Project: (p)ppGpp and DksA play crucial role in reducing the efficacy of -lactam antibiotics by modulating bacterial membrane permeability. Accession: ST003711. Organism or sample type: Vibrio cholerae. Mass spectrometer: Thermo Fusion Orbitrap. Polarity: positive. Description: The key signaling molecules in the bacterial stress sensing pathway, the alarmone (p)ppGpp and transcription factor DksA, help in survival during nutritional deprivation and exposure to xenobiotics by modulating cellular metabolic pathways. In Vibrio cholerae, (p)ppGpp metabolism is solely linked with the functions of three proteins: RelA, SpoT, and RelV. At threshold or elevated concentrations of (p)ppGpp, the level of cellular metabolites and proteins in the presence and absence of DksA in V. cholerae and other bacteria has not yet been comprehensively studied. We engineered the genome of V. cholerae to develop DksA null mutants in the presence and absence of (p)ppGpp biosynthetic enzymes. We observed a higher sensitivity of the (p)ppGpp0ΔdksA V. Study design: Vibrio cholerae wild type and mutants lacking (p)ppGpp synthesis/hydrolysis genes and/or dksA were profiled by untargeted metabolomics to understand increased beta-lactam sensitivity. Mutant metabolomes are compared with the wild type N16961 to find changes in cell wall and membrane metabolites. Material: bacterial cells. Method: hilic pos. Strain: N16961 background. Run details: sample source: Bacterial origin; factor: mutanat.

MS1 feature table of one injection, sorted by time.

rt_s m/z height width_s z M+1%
633 390.660 6.8e3 64 - -
634 286.238 7.7e3 373 - -
634 191.128 5.2e3 37 - -
638 134.063 6.3e3 405 - -
638 235.190 5.2e3 99 - -
640 113.071 6.2e3 99 - -
640 248.186 5.1e3 35 - -
642 186.160 8.5e3 126 - -
642 252.919 5.2e3 46 - -
645 562.627 6.1e3 280 - -
647 280.276 5.5e3 30 - -
649 158.173 6.2e4 35 - -
650 350.764 1.1e4 250 - -
652 140.143 1.1e4 37 - -
656 141.066 5.2e3 43 - -
656 536.603 5.2e3 101 - -
659 352.762 7.7e3 112 - -
663 203.085 1.1e4 37 - -
663 195.123 1.1e4 37 - -
663 236.831 6.5e3 122 - -
663 564.625 5.3e3 36 - -
663 223.096 5.2e3 51 - -
665 274.246 5.7e3 131 - -
668 246.790 6.1e3 282 - -
670 203.081 8.9e3 37 - -
670 195.122 6.8e3 12 - -
670 167.107 5.5e3 145 - -
672 337.314 9.4e3 348 - -
672 414.618 5.1e3 28 - -
675 118.069 5.3e3 103 - -
675 421.322 5.2e3 37 - -
677 482.656 6.5e3 211 - -
679 460.626 6.0e3 197 - -
681 178.873 3.8e4 800 - -
681 372.319 5.9e3 481 - -
682 610.633 5.9e3 87 - -
682 108.081 5.3e3 60 - -
682 350.756 5.1e3 18 - -
684 243.232 5.3e3 14 - -
684 608.635 5.1e3 28 - -
